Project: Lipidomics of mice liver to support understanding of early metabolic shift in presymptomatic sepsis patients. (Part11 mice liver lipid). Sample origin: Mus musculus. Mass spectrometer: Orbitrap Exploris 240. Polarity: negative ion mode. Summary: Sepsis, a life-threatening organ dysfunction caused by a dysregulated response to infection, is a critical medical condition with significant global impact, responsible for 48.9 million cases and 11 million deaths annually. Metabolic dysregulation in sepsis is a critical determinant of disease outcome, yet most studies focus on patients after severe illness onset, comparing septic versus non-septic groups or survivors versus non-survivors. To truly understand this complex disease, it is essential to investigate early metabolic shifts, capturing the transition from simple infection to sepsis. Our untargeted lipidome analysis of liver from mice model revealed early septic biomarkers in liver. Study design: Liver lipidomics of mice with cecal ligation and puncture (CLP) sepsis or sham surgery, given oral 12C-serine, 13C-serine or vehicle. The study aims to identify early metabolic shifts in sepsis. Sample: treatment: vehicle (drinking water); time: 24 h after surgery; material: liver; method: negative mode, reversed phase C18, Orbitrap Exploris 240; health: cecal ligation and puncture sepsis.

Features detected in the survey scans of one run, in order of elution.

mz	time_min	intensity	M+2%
223.028	3.30	4.2e5	-
297.047	3.30	1.6e5	-
595.101	3.30	8.8e4	-
313.078	3.31	1.6e5	-
217.866	3.31	1.3e5	-
271.007	3.31	1.3e5	-
512.166	3.31	9.5e4	-
745.117	3.31	9.2e4	74
239.903	3.31	8.3e4	-
231.918	3.31	7.6e4	-
223.839	3.31	7.5e4	-
221.842	3.32	4.5e5	-
377.273	3.32	2.8e5	-
228.960	3.32	2.4e5	-
215.868	3.32	1.9e5	-
491.359	3.32	1.7e5	-
255.822	3.32	1.7e5	-
502.138	3.32	1.6e5	68
306.937	3.32	1.6e5	-
254.957	3.32	1.6e5	-
257.819	3.32	1.5e5	-
519.221	3.32	1.4e5	-
229.874	3.32	1.3e5	-
229.920	3.32	1.3e5	-
731.065	3.32	1.0e5	42
467.190	3.32	9.7e4	-
465.247	3.32	9.3e4	-
239.949	3.32	9.2e4	-
470.102	3.32	9.0e4	-
468.106	3.32	8.5e4	-
449.312	3.32	8.3e4	-
641.107	3.33	2.8e5	35
346.018	3.33	2.3e5	-
492.109	3.33	9.1e4	-
717.105	3.34	3.1e5	53
671.099	3.34	2.0e5	52
657.137	3.37	7.7e4	43
651.103	3.40	1.5e5	31
621.111	3.42	1.8e5	32
744.048	3.44	9.6e4	-
734.018	3.44	8.1e4	-
746.025	3.45	3.3e5	74
611.133	3.45	2.5e5	42
735.994	3.45	2.2e5	95
647.108	3.45	2.1e5	79
674.128	3.45	1.7e5	39
756.054	3.45	1.4e5	30
739.992	3.45	1.0e5	-
567.088	3.45	8.5e4	-
711.070	3.45	7.5e4	-
741.063	3.52	9.4e4	56
341.049	3.55	3.0e5	-
681.078	3.56	2.6e5	39
621.111	3.61	1.7e5	32
205.840	3.62	2.8e5	-
207.837	3.62	2.5e5	-
225.897	3.62	1.0e5	-
261.892	3.62	7.5e4	-
209.834	3.67	8.1e4	-
834.550	3.71	1.3e5	-
846.011	3.72	4.7e5	-
868.049	3.72	3.5e5	-
812.115	3.72	3.4e5	-
772.147	3.72	3.1e5	-
832.044	3.72	2.4e5	-
842.069	3.72	1.6e5	-
855.054	3.72	1.0e5	-
833.042	3.73	3.2e5	44
203.074	3.73	2.5e5	-
797.165	3.73	1.9e5	-
845.014	3.73	1.6e5	-
867.020	3.73	1.3e5	-
227.496	3.73	1.2e5	-
486.882	3.73	1.1e5	-
841.072	3.73	1.1e5	-
308.936	3.73	9.4e4	-
854.049	3.73	7.8e4	-
560.818	3.73	7.5e4	-
1421.263	3.74	4.8e5	93
1456.241	3.74	4.1e5	-
1420.262	3.74	3.2e5	-
763.156	3.74	3.0e5	52
201.071	3.74	2.8e5	-
870.047	3.74	2.8e5	49
224.028	3.74	2.5e5	-
814.112	3.74	2.2e5	-
815.155	3.74	2.2e5	51
783.097	3.74	2.0e5	-
294.885	3.74	1.9e5	-
225.025	3.74	1.9e5	-
368.889	3.74	1.7e5	-
845.058	3.74	1.3e5	-
754.179	3.74	1.2e5	-
554.869	3.74	1.2e5	-
955.102	3.74	1.1e5	-
356.923	3.74	1.1e5	-
773.143	3.75	4.8e5	37
771.146	3.75	4.6e5	-
831.044	3.75	4.2e5	-
867.128	3.75	4.0e5	56
